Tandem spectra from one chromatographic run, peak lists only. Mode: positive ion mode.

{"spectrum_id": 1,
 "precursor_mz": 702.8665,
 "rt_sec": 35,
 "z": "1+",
 "mz_values": [89.0487, 90.9773, 158.9640, 226.9517, 226.9729, 306.9564, 362.1793, 362.9289, 370.9887, 430.9170, 487.0625],
 "intensity_values": [5, 36, 43, 100, 8, 6, 5, 23, 5, 7, 6]}

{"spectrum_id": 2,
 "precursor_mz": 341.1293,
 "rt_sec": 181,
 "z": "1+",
 "mz_values": [109.0653, 189.0913, 203.1064, 217.0863, 231.1012, 259.0960, 277.1090, 287.1291, 305.1032, 305.1382, 306.1360, 323.1132, 324.1093, 324.1471],
 "intensity_values": [53, 53, 47, 48, 68, 61, 94, 46, 54, 45, 45, 100, 56, 77]}

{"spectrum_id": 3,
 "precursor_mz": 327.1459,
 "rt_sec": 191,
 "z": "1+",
 "mz_values": [161.0962, 175.1115, 189.0909, 203.1075, 217.0866, 217.1218, 245.1168, 263.0936, 263.1273, 273.1134, 291.1252, 292.1189, 309.1334, 310.1306],
 "intensity_values": [50, 58, 51, 63, 55, 54, 81, 52, 70, 57, 100, 92, 72, 78]}

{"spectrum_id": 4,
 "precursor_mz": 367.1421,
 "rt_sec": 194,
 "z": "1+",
 "mz_values": [157.1016, 171.1169, 213.1281, 215.1071, 229.1218, 243.1013, 257.1182, 275.1292, 285.1131, 303.1250, 321.1372, 331.1197, 349.1320, 349.1713],
 "intensity_values": [45, 45, 44, 51, 45, 43, 77, 41, 69, 71, 54, 73, 100, 41]}

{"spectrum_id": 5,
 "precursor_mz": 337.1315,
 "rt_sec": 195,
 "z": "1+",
 "mz_values": [150.0778, 157.1017, 161.0963, 173.0964, 199.1118, 203.1065, 227.1074, 245.1186, 273.1132, 291.1257, 301.1443, 319.1220, 319.1577, 337.1295],
 "intensity_values": [29, 28, 29, 28, 34, 27, 33, 28, 47, 37, 39, 63, 37, 100]}

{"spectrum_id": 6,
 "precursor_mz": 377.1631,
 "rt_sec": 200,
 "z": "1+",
 "mz_values": [93.0706, 215.1078, 225.1282, 241.1232, 253.1232, 267.1385, 271.1341, 313.1451, 331.1568, 341.1397, 342.1285, 359.1151, 359.1528, 377.1634],
 "intensity_values": [17, 17, 18, 17, 21, 16, 17, 29, 24, 25, 15, 17, 34, 100]}

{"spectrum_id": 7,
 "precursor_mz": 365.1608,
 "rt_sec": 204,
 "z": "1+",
 "mz_values": [109.0652, 157.1013, 173.0961, 203.1071, 241.1225, 255.1387, 283.1348, 301.1093, 301.1459, 319.1580, 329.1405, 347.1130, 347.1538, 365.1635],
 "intensity_values": [34, 39, 41, 35, 42, 44, 50, 40, 75, 47, 59, 38, 81, 100]}

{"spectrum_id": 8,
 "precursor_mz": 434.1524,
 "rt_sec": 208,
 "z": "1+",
 "mz_values": [138.1280, 306.2424, 381.1599, 416.1270, 434.1545],
 "intensity_values": [100, 12, 4, 6, 98]}

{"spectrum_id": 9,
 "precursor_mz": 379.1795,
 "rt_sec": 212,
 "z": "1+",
 "mz_values": [227.1070, 241.1230, 269.1505, 287.1282, 297.1130, 297.1493, 315.1230, 315.1601, 333.1351, 343.1187, 343.1549, 361.1245, 361.1677, 379.1767],
 "intensity_values": [26, 30, 29, 37, 29, 41, 44, 58, 30, 30, 36, 55, 46, 100]}

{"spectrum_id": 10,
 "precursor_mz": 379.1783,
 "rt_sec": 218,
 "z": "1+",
 "mz_values": [157.1014, 159.1173, 171.1168, 241.1221, 269.1537, 287.1285, 297.1491, 315.1229, 315.1599, 333.1707, 343.1551, 361.1263, 361.1655, 379.1754],
 "intensity_values": [29, 28, 27, 30, 31, 27, 37, 45, 65, 34, 55, 39, 68, 100]}

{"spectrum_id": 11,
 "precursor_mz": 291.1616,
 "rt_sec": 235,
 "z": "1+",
 "mz_values": [143.0859, 145.1014, 157.1013, 159.1166, 171.1174, 185.1321, 217.1219, 227.1432, 245.1158, 245.1544, 259.1446, 273.1143, 273.1498, 291.1593],
 "intensity_values": [28, 35, 33, 34, 34, 37, 30, 28, 29, 55, 30, 36, 52, 100]}

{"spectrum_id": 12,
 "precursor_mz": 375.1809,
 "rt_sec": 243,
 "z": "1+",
 "mz_values": [83.0498, 119.0860, 123.0808, 133.1013, 147.0809, 157.1013, 161.0968, 171.1176, 183.1178, 311.1648, 329.1741, 339.1595, 357.1717, 375.1792],
 "intensity_values": [11, 10, 12, 11, 10, 10, 10, 11, 10, 17, 12, 12, 27, 100]}

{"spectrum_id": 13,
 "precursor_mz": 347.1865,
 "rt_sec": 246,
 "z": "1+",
 "mz_values": [133.1015, 157.1019, 159.1172, 171.1176, 241.1231, 269.1546, 283.1337, 283.1700, 301.1438, 301.1801, 311.1642, 329.1380, 329.1757, 347.1847],
 "intensity_values": [13, 14, 14, 13, 14, 15, 15, 19, 17, 12, 13, 15, 34, 100]}

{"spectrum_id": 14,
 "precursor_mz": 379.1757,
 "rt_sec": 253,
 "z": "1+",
 "mz_values": [107.0861, 119.0861, 145.1020, 157.1012, 161.0965, 255.1390, 269.1538, 297.1492, 315.1595, 343.1547, 361.1640, 361.2025, 362.1675, 379.1710],
 "intensity_values": [29, 29, 26, 32, 26, 26, 27, 26, 36, 40, 55, 34, 28, 100]}

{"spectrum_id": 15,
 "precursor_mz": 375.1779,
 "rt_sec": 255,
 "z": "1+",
 "mz_values": [81.0707, 97.0655, 107.0862, 119.0859, 133.1015, 159.1169, 175.1118, 183.1174, 311.1649, 315.1597, 329.1759, 357.1696, 357.2074, 375.1793],
 "intensity_values": [9, 8, 11, 8, 11, 9, 8, 8, 10, 9, 12, 20, 11, 100]}

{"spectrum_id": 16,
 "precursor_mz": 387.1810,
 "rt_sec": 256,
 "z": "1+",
 "mz_values": [81.0707, 83.0499, 93.0704, 95.0498, 95.0862, 105.0706, 107.0862, 119.0859, 121.1018, 135.0810, 341.1730, 352.1846, 369.1663, 387.1785],
 "intensity_values": [7, 9, 9, 8, 8, 8, 11, 10, 8, 7, 8, 8, 7, 100]}

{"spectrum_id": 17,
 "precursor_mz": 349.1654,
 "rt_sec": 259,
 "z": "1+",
 "mz_values": [81.0705, 107.0859, 119.0858, 135.0811, 145.1015, 159.1166, 285.1494, 285.1848, 303.1599, 313.1438, 313.1806, 331.1574, 331.1882, 349.1630],
 "intensity_values": [20, 29, 20, 20, 22, 24, 26, 20, 26, 23, 26, 42, 48, 100]}

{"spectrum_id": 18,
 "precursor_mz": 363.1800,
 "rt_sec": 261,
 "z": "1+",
 "mz_values": [93.0706, 107.0860, 119.0861, 121.1016, 133.1017, 145.1016, 271.1702, 281.1543, 285.1495, 299.1649, 317.1757, 327.1602, 345.1699, 363.1791],
 "intensity_values": [13, 18, 15, 14, 15, 16, 14, 13, 16, 26, 23, 15, 35, 100]}

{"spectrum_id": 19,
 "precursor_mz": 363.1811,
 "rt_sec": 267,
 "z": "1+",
 "mz_values": [83.0499, 107.0862, 119.0862, 121.1018, 145.1016, 157.1014, 173.0966, 299.1661, 317.1753, 327.1588, 327.1959, 345.1701, 345.2072, 363.1787],
 "intensity_values": [16, 20, 15, 15, 18, 16, 17, 25, 17, 24, 16, 34, 17, 100]}

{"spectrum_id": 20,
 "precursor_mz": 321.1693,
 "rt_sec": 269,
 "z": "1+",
 "mz_values": [83.0498, 93.0704, 107.0863, 119.0861, 125.0961, 133.1014, 159.1174, 161.0963, 257.1538, 275.1655, 285.1490, 303.1598, 303.1955, 321.1689],
 "intensity_values": [28, 29, 39, 26, 29, 28, 23, 22, 37, 36, 28, 53, 29, 100]}

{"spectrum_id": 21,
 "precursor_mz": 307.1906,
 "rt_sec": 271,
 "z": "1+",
 "mz_values": [95.0862, 107.0862, 109.1017, 119.0861, 133.1016, 149.0967, 159.1171, 161.0965, 187.1127, 243.1752, 271.1701, 289.1447, 289.1803, 307.1895],
 "intensity_values": [14, 13, 13, 12, 14, 12, 13, 11, 12, 11, 17, 13, 29, 100]}

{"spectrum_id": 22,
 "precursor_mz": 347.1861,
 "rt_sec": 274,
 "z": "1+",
 "mz_values": [81.0705, 95.0862, 107.0863, 109.0654, 119.0862, 133.1015, 199.1123, 213.1281, 269.1543, 283.1694, 301.1809, 311.1646, 329.1754, 347.1841],
 "intensity_values": [11, 10, 12, 10, 12, 10, 10, 11, 16, 13, 14, 13, 32, 100]}

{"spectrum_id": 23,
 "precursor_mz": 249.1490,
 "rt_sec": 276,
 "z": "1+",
 "mz_values": [93.0708, 95.0497, 107.0859, 111.0808, 119.0861, 137.0971, 145.1014, 161.0970, 161.1334, 189.0921, 189.1277, 203.1436, 231.1381, 249.1481],
 "intensity_values": [11, 100, 15, 13, 16, 10, 15, 12, 11, 10, 18, 18, 28, 66]}

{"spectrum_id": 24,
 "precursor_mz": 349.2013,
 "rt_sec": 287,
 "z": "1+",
 "mz_values": [81.0707, 93.0706, 95.0861, 107.0862, 119.0858, 121.1021, 123.0809, 133.1015, 145.1017, 159.1173, 285.1848, 313.1800, 331.1913, 349.1996],
 "intensity_values": [23, 16, 16, 18, 20, 21, 19, 18, 18, 16, 20, 25, 43, 100]}

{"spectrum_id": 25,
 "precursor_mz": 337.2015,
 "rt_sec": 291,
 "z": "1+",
 "mz_values": [81.0706, 91.0548, 93.0705, 95.0861, 105.0705, 107.0861, 109.1016, 119.0858, 121.1013, 133.1014, 135.0809, 273.1857, 319.1901, 337.1988],
 "intensity_values": [7, 7, 9, 11, 8, 10, 8, 10, 10, 9, 8, 9, 11, 100]}

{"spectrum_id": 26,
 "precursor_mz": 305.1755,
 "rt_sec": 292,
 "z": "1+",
 "mz_values": [81.0708, 95.0862, 107.0863, 109.0657, 119.0858, 129.0186, 135.0810, 159.1173, 171.1175, 227.1444, 259.1700, 287.1652, 287.2018, 305.1735],
 "intensity_values": [13, 14, 17, 14, 20, 16, 20, 19, 15, 14, 17, 30, 31, 100]}

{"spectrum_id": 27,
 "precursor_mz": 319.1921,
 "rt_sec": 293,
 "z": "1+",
 "mz_values": [93.0704, 107.0860, 109.1019, 119.0861, 133.1016, 145.1016, 171.1173, 173.1332, 259.1697, 273.1853, 283.1696, 301.1798, 301.2166, 319.1897],
 "intensity_values": [18, 21, 16, 20, 20, 19, 22, 16, 17, 25, 20, 48, 20, 100]}

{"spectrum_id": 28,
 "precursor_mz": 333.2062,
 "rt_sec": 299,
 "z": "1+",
 "mz_values": [93.0708, 95.0858, 107.0860, 109.0652, 109.1018, 119.0864, 135.0812, 143.0861, 145.1016, 157.1011, 173.1324, 297.1847, 315.1961, 333.2053],
 "intensity_values": [16, 17, 20, 17, 16, 22, 15, 16, 22, 20, 17, 21, 53, 100]}

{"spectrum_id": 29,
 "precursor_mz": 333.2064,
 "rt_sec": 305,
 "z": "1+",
 "mz_values": [81.0707, 93.0705, 95.0862, 107.0861, 109.1017, 113.0601, 119.0862, 121.1017, 133.1019, 135.1172, 141.0914, 297.1858, 315.1953, 333.2054],
 "intensity_values": [17, 16, 15, 19, 14, 14, 27, 17, 17, 12, 22, 15, 27, 100]}

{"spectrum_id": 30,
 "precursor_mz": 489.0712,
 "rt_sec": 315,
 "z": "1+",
 "mz_values": [81.0710, 85.0650, 93.0703, 95.0865, 107.0859, 123.1171, 147.0796, 234.9431, 344.0137, 361.1999, 407.4028, 411.5061, 412.9410, 489.0699],
 "intensity_values": [7, 5, 7, 6, 13, 6, 5, 5, 5, 13, 6, 7, 5, 100]}

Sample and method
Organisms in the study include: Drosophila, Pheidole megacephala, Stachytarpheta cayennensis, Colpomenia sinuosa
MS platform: Q Exactive
Preparation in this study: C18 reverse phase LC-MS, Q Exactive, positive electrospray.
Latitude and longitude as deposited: 21.64 N, 158.07 W
Material: seawater dissolved organic matter
Method: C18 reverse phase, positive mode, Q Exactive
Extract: methanol (100%)
Dataset: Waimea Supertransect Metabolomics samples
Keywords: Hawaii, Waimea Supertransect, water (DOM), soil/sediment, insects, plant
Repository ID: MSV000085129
